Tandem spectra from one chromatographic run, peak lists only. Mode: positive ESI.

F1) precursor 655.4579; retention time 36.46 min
peaks = [(355.1926, 100), (337.1819, 74), (655.4588, 40), (335.1663, 31), (353.1770, 10), (333.1508, 7), (373.2058, 4), (637.4503, 3), (336.1790, 2), (257.0831, 2), (269.0835, 2), (251.0719, 2), (243.0694, 2), (271.0987, 2), (90.9485, 2), (255.0682, 2), (354.1980, 1), (270.0882, 1)]

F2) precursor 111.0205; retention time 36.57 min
peaks = [(97.0100, 100), (88.0048, 40), (106.0152, 18), (111.0209, 9), (78.9950, 5), (87.0044, 3), (78.9996, 3), (55.0551, 2), (69.0707, 2), (102.9567, 2), (96.0098, 1)]

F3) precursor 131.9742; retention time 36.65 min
peaks = [(97.0099, 100), (86.0971, 51), (98.0077, 48), (88.0048, 40), (121.9663, 27), (62.9299, 25), (90.9038, 24), (115.9644, 20), (89.0025, 19), (106.0151, 15), (126.9244, 9), (107.0130, 8), (117.9600, 7), (100.0247, 6), (116.9725, 4), (78.9996, 4), (118.0354, 4), (100.0148, 3)]

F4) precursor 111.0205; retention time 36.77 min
peaks = [(97.0100, 100), (88.0048, 39), (106.0152, 22), (111.0208, 9), (78.9949, 5), (87.0045, 3), (69.0706, 3), (78.9997, 2), (55.0552, 1), (98.0123, 1), (69.9345, 1)]

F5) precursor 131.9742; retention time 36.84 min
peaks = [(97.0100, 100), (88.0048, 45), (86.0970, 43), (98.0077, 36), (121.9664, 29), (62.9299, 21), (115.9642, 20), (89.0025, 20), (90.9038, 20), (106.0151, 16), (126.9245, 8), (107.0130, 8), (116.9721, 6), (117.9599, 6), (100.0249, 4), (118.0354, 4), (78.9995, 4), (72.9380, 3)]

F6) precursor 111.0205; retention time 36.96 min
peaks = [(97.0100, 100), (88.0048, 45), (106.0152, 21), (111.0210, 7), (78.9950, 4), (87.0046, 3), (69.0706, 3), (78.9998, 2), (96.0099, 1), (57.9358, 1)]

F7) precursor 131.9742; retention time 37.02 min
peaks = [(97.0099, 100), (98.0076, 47), (86.0970, 43), (88.0047, 40), (90.9037, 33), (121.9663, 26), (62.9299, 24), (89.0024, 17), (115.9644, 17), (106.0151, 16), (107.0126, 11), (126.9248, 10), (117.9596, 9), (108.9143, 8), (118.0351, 7), (100.0247, 6), (116.9722, 5), (122.0194, 5)]

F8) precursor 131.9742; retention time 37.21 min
peaks = [(97.0100, 100), (88.0047, 48), (98.0076, 44), (86.0970, 43), (121.9663, 35), (62.9299, 31), (106.0151, 22), (122.0192, 17), (115.9644, 16), (90.9037, 15), (89.0025, 12), (99.0036, 8), (116.9722, 8), (107.0130, 7), (118.0351, 7), (100.0249, 5), (109.0195, 3), (50.0567, 2)]

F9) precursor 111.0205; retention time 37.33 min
peaks = [(97.0099, 100), (88.0048, 42), (106.0151, 18), (111.0210, 12), (78.9949, 8), (78.9996, 2), (87.0046, 2), (96.0100, 2), (69.0707, 2), (55.0551, 2), (57.9357, 1), (83.0499, 1)]

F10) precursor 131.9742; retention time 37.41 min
peaks = [(97.0100, 100), (98.0076, 51), (88.0048, 45), (86.0970, 43), (121.9661, 39), (62.9299, 35), (106.0149, 25), (115.9644, 20), (89.0024, 16), (107.0128, 12), (116.9720, 10), (117.9597, 9), (90.9039, 6), (118.0350, 6), (78.9997, 5), (60.0452, 5), (100.0248, 5), (126.9235, 5)]

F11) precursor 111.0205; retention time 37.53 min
peaks = [(97.0099, 100), (88.0048, 40), (106.0151, 18), (111.0209, 13), (78.9951, 7), (69.0706, 3), (87.0046, 2), (96.0097, 2), (55.0552, 2), (78.9994, 1), (57.9357, 1), (69.9943, 1)]

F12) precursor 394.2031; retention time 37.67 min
peaks = [(371.1876, 100), (351.1611, 12), (353.1767, 12), (369.1706, 10), (209.0626, 4), (285.0775, 3), (333.1533, 3), (389.1977, 2), (247.0988, 2), (92.0131, 2), (349.1445, 2), (227.2014, 2), (259.0634, 2), (130.9793, 2), (377.3264, 2), (57.0708, 2), (156.9942, 2), (160.9887, 2)]

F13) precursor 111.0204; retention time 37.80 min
peaks = [(97.0100, 100), (88.0048, 43), (106.0152, 20), (111.0209, 14), (69.0707, 11), (78.9953, 10), (55.0553, 4), (87.0045, 3), (78.9997, 2), (57.9357, 2), (96.0099, 1), (69.9345, 1)]

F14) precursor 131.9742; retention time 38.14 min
peaks = [(97.0100, 100), (98.0077, 42), (88.0047, 39), (86.0970, 27), (106.0151, 23), (115.9643, 18), (89.0024, 18), (121.9663, 14), (62.9300, 14), (107.0129, 13), (116.9723, 6), (117.9597, 6), (78.9997, 5), (100.0142, 5), (90.9038, 4), (109.0197, 3), (100.0247, 3), (60.0453, 2)]

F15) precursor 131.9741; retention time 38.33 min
peaks = [(97.0100, 100), (88.0048, 44), (98.0076, 34), (86.0970, 23), (106.0152, 19), (115.9644, 17), (89.0026, 15), (121.9664, 14), (62.9299, 12), (107.0126, 8), (117.9600, 5), (100.0247, 4), (90.9036, 4), (100.0145, 4), (109.0192, 3), (116.9725, 3), (118.0351, 3), (118.9679, 3)]

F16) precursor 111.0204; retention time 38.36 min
peaks = [(97.0099, 100), (88.0048, 50), (106.0151, 21), (111.0208, 10), (69.0707, 7), (78.9950, 6), (87.0045, 3), (92.0102, 3), (55.0551, 2), (78.9994, 2)]

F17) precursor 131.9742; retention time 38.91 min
peaks = [(97.0099, 100), (98.0076, 40), (86.0970, 39), (88.0047, 39), (121.9661, 21), (115.9642, 18), (62.9299, 18), (89.0025, 17), (106.0150, 15), (117.9598, 7), (107.0127, 5), (116.9723, 5), (90.9039, 4), (78.9997, 4), (60.0451, 3), (100.0244, 3), (56.0223, 2)]

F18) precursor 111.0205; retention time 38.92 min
peaks = [(97.0099, 100), (88.0048, 39), (106.0151, 16), (111.0208, 11), (78.9949, 6), (69.0706, 3), (78.9998, 3), (87.0045, 2), (55.0552, 1), (57.9356, 1)]

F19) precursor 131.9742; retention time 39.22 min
peaks = [(97.0099, 100), (88.0047, 41), (86.0970, 39), (98.0075, 38), (121.9660, 20), (62.9298, 18), (106.0150, 16), (89.0025, 12), (115.9642, 10), (107.0128, 6), (117.9594, 6), (90.9035, 5), (106.0089, 3), (116.9721, 3), (100.0143, 3), (78.9996, 2), (60.0452, 2), (58.9742, 2)]

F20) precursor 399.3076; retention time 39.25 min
peaks = [(399.3071, 100), (296.2947, 53), (137.0591, 6), (71.0862, 5), (310.2806, 5), (151.0756, 5), (57.0707, 5), (147.9099, 5), (358.1458, 4), (95.8877, 4), (140.1040, 4), (349.0042, 4), (108.8722, 4), (93.0319, 4), (75.8887, 4), (88.0408, 4), (179.9936, 4), (58.0484, 3)]

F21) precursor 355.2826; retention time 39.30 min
peaks = [(355.2815, 100), (57.0708, 15), (95.0861, 13), (81.0705, 13), (67.0551, 8), (263.2371, 7), (109.1016, 7), (337.2720, 5), (71.0862, 5), (324.3254, 5), (304.2440, 5), (305.1251, 4)]

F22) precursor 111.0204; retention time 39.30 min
peaks = [(97.0099, 100), (88.0047, 42), (106.0151, 20), (111.0207, 8), (78.9953, 5), (69.0705, 4), (55.0551, 2), (87.0046, 1), (78.9994, 1), (103.0099, 1)]

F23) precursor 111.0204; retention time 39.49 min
peaks = [(97.0100, 100), (88.0048, 42), (106.0151, 18), (111.0209, 8), (78.9949, 4), (69.0708, 3), (78.9997, 3), (55.0551, 2), (57.9357, 2), (87.0045, 1)]

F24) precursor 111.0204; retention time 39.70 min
peaks = [(97.0100, 100), (88.0048, 45), (106.0151, 24), (111.0209, 9), (69.0706, 5), (78.9950, 5), (78.9997, 3), (55.0551, 2), (57.9356, 2)]

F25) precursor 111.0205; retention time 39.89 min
peaks = [(97.0099, 100), (88.0047, 44), (106.0151, 18), (111.0207, 8), (78.9949, 5), (69.0707, 4), (78.9998, 3), (87.0044, 2), (57.9356, 2), (55.0550, 1), (92.0107, 1), (96.0095, 1)]

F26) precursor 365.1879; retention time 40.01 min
peaks = [(319.1558, 100), (301.1447, 48), (89.0603, 25), (299.1305, 22), (337.1662, 22), (342.1730, 18), (281.1202, 17), (297.1150, 12), (279.1061, 11), (133.0856, 9), (101.9650, 8), (312.3419, 8), (276.3185, 8), (165.0369, 7), (57.0708, 6), (57.0298, 6)]

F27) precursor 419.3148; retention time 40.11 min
peaks = [(71.0863, 100), (149.0231, 81), (57.0708, 55), (85.1018, 55), (92.0095, 8), (363.3237, 7), (92.0144, 7), (225.0284, 7), (133.9685, 6), (60.0452, 5), (50.9658, 5)]

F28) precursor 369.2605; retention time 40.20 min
peaks = [(369.2599, 100), (324.3256, 20), (113.9635, 6), (145.0723, 6), (187.1335, 5)]

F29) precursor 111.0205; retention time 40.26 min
peaks = [(97.0099, 100), (88.0047, 42), (106.0151, 22), (111.0209, 6), (78.9950, 4), (78.9998, 3), (69.0705, 2), (57.9357, 2), (87.0045, 1)]

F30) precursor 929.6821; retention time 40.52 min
peaks = [(483.3434, 100), (469.3290, 87), (92.0117, 10), (469.2665, 8), (682.6561, 6), (415.1455, 6), (746.2527, 6), (523.6999, 5), (506.5565, 5), (898.2510, 5), (882.3253, 5), (260.2357, 5), (213.1378, 5), (101.0551, 4), (101.0372, 4), (94.0474, 4), (110.9401, 4)]

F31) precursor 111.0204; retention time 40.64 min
peaks = [(97.0100, 100), (88.0048, 45), (106.0151, 21), (111.0210, 6), (78.9950, 4), (78.9997, 3), (69.0707, 2), (57.9357, 1)]

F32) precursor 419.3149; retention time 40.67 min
peaks = [(71.0863, 100), (149.0232, 89), (57.0708, 57), (85.1019, 54), (372.2811, 7), (184.8456, 5), (288.9876, 5)]

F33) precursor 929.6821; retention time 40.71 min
peaks = [(483.3447, 100), (469.3283, 91), (92.0115, 12), (682.6198, 9), (337.1600, 7), (565.6527, 6), (85.0020, 6), (275.0808, 5), (104.9501, 5), (68.0299, 5), (75.0455, 4)]

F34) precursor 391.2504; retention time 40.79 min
peaks = [(149.0232, 100), (148.9903, 71), (167.0007, 55), (71.0863, 27), (57.0708, 23), (130.9796, 9), (167.0326, 9), (88.9696, 7), (279.1256, 4), (85.0652, 2), (188.1256, 2), (295.9901, 2), (85.1017, 2)]

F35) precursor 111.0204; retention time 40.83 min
peaks = [(97.0099, 100), (88.0047, 43), (106.0151, 20), (111.0208, 7), (78.9949, 5), (69.0707, 3), (78.9996, 2), (57.9356, 1), (55.0551, 1), (87.0045, 1)]

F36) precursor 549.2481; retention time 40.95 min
peaks = [(549.2480, 100), (521.2543, 35), (421.2376, 17), (433.2012, 12), (493.2598, 10), (420.2274, 6), (61.0276, 5), (461.1928, 5), (447.2202, 4), (476.2171, 4), (376.3934, 3), (209.1723, 3), (57.9174, 2)]

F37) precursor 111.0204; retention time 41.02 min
peaks = [(97.0099, 100), (88.0048, 44), (106.0151, 21), (111.0209, 11), (78.9950, 8), (69.0707, 4), (78.9997, 2), (55.0552, 2), (87.0046, 1), (57.9356, 1), (92.0110, 1)]

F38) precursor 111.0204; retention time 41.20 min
peaks = [(97.0100, 100), (88.0048, 42), (106.0152, 16), (111.0208, 7), (78.9949, 5), (78.9996, 3), (69.0706, 3)]

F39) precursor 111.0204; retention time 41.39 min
peaks = [(97.0099, 100), (88.0048, 41), (106.0152, 18), (111.0209, 7), (78.9949, 4), (69.0706, 4), (78.9998, 3), (57.9356, 2), (55.0552, 2), (69.9945, 1), (87.0047, 1)]

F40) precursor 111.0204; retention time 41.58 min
peaks = [(97.0099, 100), (88.0047, 39), (106.0151, 21), (111.0208, 10), (78.9952, 5), (69.0707, 4), (78.9997, 2), (55.0551, 2), (57.9357, 1), (70.0659, 1), (102.9565, 1)]

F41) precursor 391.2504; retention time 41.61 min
peaks = [(149.0232, 100), (148.9903, 34), (167.0007, 29), (71.0863, 19), (57.0708, 19), (167.0335, 9), (130.9797, 7), (88.9697, 4), (92.0120, 3), (71.0828, 3), (85.1015, 3), (85.0656, 3), (171.7952, 3), (137.9029, 3), (250.8399, 2)]

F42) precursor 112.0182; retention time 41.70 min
peaks = [(98.0076, 100), (89.0024, 37), (107.0127, 19), (97.0099, 6), (79.9971, 3), (59.9312, 3), (106.9634, 3), (88.0045, 2), (88.9527, 2), (92.1290, 2)]

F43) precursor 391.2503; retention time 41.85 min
peaks = [(149.0232, 100), (148.9904, 31), (71.0863, 22), (57.0708, 19), (167.0007, 17), (167.0348, 5), (130.9797, 4), (88.9698, 4), (85.1014, 3), (133.0863, 2), (210.1826, 2), (65.8848, 2)]

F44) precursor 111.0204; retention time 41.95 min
peaks = [(97.0099, 100), (88.0047, 46), (106.0151, 22), (111.0207, 6), (78.9949, 4), (69.0707, 3), (78.9998, 2), (57.9356, 1), (55.0550, 1)]

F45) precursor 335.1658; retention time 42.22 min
peaks = [(335.1664, 100), (333.1504, 33), (149.0233, 21), (331.1353, 15), (255.0679, 11), (283.1144, 8), (215.0506, 7), (71.0865, 7), (165.0004, 6), (90.9485, 5), (327.0402, 5), (183.9840, 4), (201.9748, 4), (166.1031, 4), (57.0707, 3)]

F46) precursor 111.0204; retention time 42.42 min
peaks = [(97.0099, 100), (88.0048, 44), (106.0151, 19), (111.0209, 9), (78.9949, 4), (78.9998, 3), (69.0706, 3), (55.0550, 2), (57.9357, 1)]

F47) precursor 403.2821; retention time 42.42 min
peaks = [(171.1377, 100), (57.0708, 18), (403.2810, 12), (73.0291, 5), (185.2078, 2), (180.0325, 1), (51.9424, 1)]

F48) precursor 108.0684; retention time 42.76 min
peaks = [(108.0686, 100), (93.0454, 11), (67.0426, 10), (68.0501, 9), (85.0076, 8), (94.0125, 6), (73.8794, 6), (73.0577, 5)]

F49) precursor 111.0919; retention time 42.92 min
peaks = [(97.0099, 100), (88.0048, 33), (111.0920, 22), (106.0151, 16), (78.9951, 4), (70.0659, 4), (78.9993, 2), (69.0706, 2), (92.0131, 2), (57.9356, 1)]

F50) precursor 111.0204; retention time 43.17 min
peaks = [(97.0100, 100), (88.0048, 45), (106.0151, 22), (70.0659, 11), (111.0208, 9), (78.9949, 3), (69.0706, 3), (78.9992, 2), (92.0112, 1), (68.0502, 1), (96.0686, 1), (98.0120, 1)]

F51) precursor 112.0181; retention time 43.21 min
peaks = [(98.0076, 100), (89.0024, 36), (107.0128, 24), (70.0660, 5), (92.0111, 5), (97.0099, 4), (70.0534, 4), (88.0047, 4), (85.0766, 3), (104.9519, 2), (95.1326, 2), (63.9673, 2)]

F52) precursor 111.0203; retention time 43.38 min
peaks = [(97.0099, 100), (88.0047, 47), (106.0151, 24), (111.0207, 10), (78.9950, 6), (70.0658, 5), (78.9994, 2), (69.0707, 2), (87.0043, 1), (57.9356, 1), (55.0552, 1)]

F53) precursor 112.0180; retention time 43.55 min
peaks = [(98.0076, 100), (89.0024, 42), (107.0127, 24), (97.0099, 8), (88.0045, 2), (70.9431, 2), (59.9313, 2), (88.9527, 2), (75.8818, 2)]

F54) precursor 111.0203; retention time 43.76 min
peaks = [(97.0099, 100), (88.0047, 41), (106.0150, 18), (111.0208, 9), (78.9949, 5), (78.9996, 3), (69.0705, 2), (57.9356, 1)]

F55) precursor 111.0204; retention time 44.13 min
peaks = [(97.0099, 100), (88.0048, 44), (106.0151, 16), (111.0208, 10), (78.9949, 7), (78.9998, 2), (69.0705, 2), (57.9356, 2), (92.0103, 1), (55.0551, 1), (103.0101, 1)]

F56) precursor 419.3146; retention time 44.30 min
peaks = [(71.0863, 100), (149.0231, 95), (57.0708, 71), (85.1018, 53), (127.1478, 8), (95.0861, 5), (113.0966, 5), (201.8139, 4), (92.0106, 3), (148.8754, 3), (187.0799, 3)]

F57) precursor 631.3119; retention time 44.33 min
peaks = [(631.3125, 100), (225.0922, 29), (194.1273, 19), (83.0111, 16), (209.1144, 10), (165.0893, 8), (285.1140, 7), (179.1038, 7), (92.0122, 6), (367.1911, 5), (253.8671, 5), (235.1487, 4), (485.5473, 4), (337.1751, 4), (546.4534, 4), (61.9541, 3), (66.9234, 3), (59.9797, 3)]

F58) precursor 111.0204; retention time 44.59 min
peaks = [(97.0099, 100), (88.0048, 47), (106.0151, 21), (111.0207, 8), (78.9950, 4), (78.9997, 2), (69.0706, 1), (103.0099, 1), (57.9357, 1)]

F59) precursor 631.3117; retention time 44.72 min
peaks = [(631.3117, 100), (225.0919, 26), (83.0109, 16), (194.1275, 12), (367.1916, 6), (92.0091, 5), (165.0890, 4), (240.1144, 4), (179.1045, 4), (285.1131, 4), (92.0145, 3), (209.1138, 3), (468.5495, 3), (407.3966, 3), (247.8744, 2), (75.8825, 2), (62.0104, 2), (82.1075, 2)]

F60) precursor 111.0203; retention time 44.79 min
peaks = [(97.0100, 100), (88.0048, 38), (106.0151, 20), (111.0209, 12), (78.9950, 7), (69.0707, 3), (78.9998, 2), (87.0046, 2), (57.9356, 2), (103.0100, 1), (92.0135, 1)]

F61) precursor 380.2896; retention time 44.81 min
peaks = [(189.0054, 100), (339.1830, 61), (203.0210, 53), (357.1923, 43), (174.9897, 43), (185.0102, 40), (167.0365, 20), (131.0003, 17), (337.1686, 14), (199.0259, 14), (143.0000, 12), (157.0154, 11), (181.0516, 11), (171.0306, 11), (92.0141, 10), (169.0167, 10), (155.0002, 9), (92.0093, 9)]

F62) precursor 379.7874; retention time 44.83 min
peaks = [(189.0053, 100), (339.1825, 58), (174.9901, 57), (203.0212, 52), (357.1931, 36), (185.0102, 32), (199.0269, 20), (157.0160, 15), (217.0369, 15), (131.0006, 15), (337.1676, 14), (142.9999, 12), (195.0677, 10), (170.9949, 10), (89.0598, 10), (153.0205, 10), (213.0411, 10), (171.0313, 9)]

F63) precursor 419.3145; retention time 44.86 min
peaks = [(71.0863, 100), (149.0232, 93), (57.0708, 59), (85.1018, 52), (177.0908, 5), (137.0596, 5), (127.1482, 5), (167.0345, 4), (113.0963, 3), (53.0029, 2), (95.0860, 2), (163.0753, 2), (419.3083, 1), (365.8415, 1), (271.9674, 1), (69.0707, 1), (282.9529, 1), (188.1186, 1)]

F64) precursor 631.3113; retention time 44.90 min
peaks = [(631.3116, 100), (225.0919, 24), (83.0111, 15), (194.1275, 15), (285.1119, 7), (367.1920, 5), (179.1043, 5), (209.1151, 5), (165.0888, 4), (151.1095, 4), (240.1160, 4), (151.0731, 3), (519.1920, 3), (137.0575, 3), (92.0122, 3), (339.1603, 3), (284.1026, 2), (583.5312, 1)]

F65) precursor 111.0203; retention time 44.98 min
peaks = [(97.0099, 100), (88.0048, 38), (106.0151, 17), (111.0209, 11), (78.9951, 9), (69.0706, 4), (87.0044, 2), (78.9993, 2), (55.0552, 1), (103.0101, 1)]

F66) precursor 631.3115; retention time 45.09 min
peaks = [(631.3120, 100), (225.0917, 24), (194.1277, 15), (83.0110, 12), (285.1112, 8), (179.1040, 7), (519.1882, 5), (240.1159, 4), (209.1149, 4), (367.1896, 4), (165.0890, 3), (339.1579, 3), (137.0572, 2), (284.1040, 2), (151.0731, 2), (243.1010, 2), (167.0675, 2), (253.0928, 2)]

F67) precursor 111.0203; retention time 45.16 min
peaks = [(97.0099, 100), (88.0048, 43), (106.0151, 19), (111.0208, 8), (78.9950, 5), (87.0045, 2), (57.9356, 2), (78.9998, 2), (69.0708, 1)]

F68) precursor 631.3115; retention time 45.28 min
peaks = [(631.3123, 100), (225.0916, 28), (194.1275, 17), (83.0109, 15), (285.1134, 9), (209.1147, 7), (367.1917, 7), (165.0887, 6), (179.1045, 6), (240.1160, 3), (519.1874, 3), (151.1095, 3), (151.0737, 2), (337.2164, 2), (92.0130, 2), (361.9329, 2), (243.1034, 2), (379.2527, 2)]

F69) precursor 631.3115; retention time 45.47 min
peaks = [(631.3118, 100), (225.0917, 30), (83.0109, 17), (194.1278, 17), (179.1037, 8), (367.1923, 8), (285.1124, 7), (209.1143, 7), (240.1155, 5), (165.0888, 5), (519.1884, 3), (339.1606, 3), (151.1093, 2), (92.0116, 2), (284.1059, 2), (137.0570, 2), (153.0531, 2), (243.1019, 2)]

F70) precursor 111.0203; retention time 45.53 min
peaks = [(97.0099, 100), (88.0047, 41), (106.0151, 25), (111.0208, 6), (78.9949, 4), (87.0046, 2), (78.9997, 2), (57.9357, 1), (69.0707, 1), (100.0116, 1)]

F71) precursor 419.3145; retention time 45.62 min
peaks = [(71.0863, 100), (149.0232, 83), (57.0708, 65), (85.1018, 50)]

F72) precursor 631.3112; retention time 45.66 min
peaks = [(631.3119, 100), (225.0918, 25), (83.0109, 12), (194.1278, 11), (179.1045, 6), (285.1147, 6), (367.1913, 6), (209.1155, 5), (284.1049, 4), (337.2159, 3), (240.1143, 2), (137.0569, 2), (165.0884, 2), (219.9880, 2)]

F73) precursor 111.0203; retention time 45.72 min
peaks = [(97.0099, 100), (88.0048, 35), (106.0151, 24), (111.0210, 5), (78.9950, 4), (87.0046, 2), (96.0098, 2), (78.9997, 2), (57.9357, 1)]

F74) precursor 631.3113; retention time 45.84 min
peaks = [(631.3121, 100), (225.0922, 23), (194.1275, 20), (83.0109, 16), (165.0889, 8), (285.1129, 5), (209.1149, 5), (240.1144, 5), (367.1894, 5), (179.1041, 5), (518.2148, 4), (92.0116, 4), (414.0250, 3)]

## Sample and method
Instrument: Q Exactive
Material: sewage sludge
Method: iterative inclusion list acquisition
Dataset: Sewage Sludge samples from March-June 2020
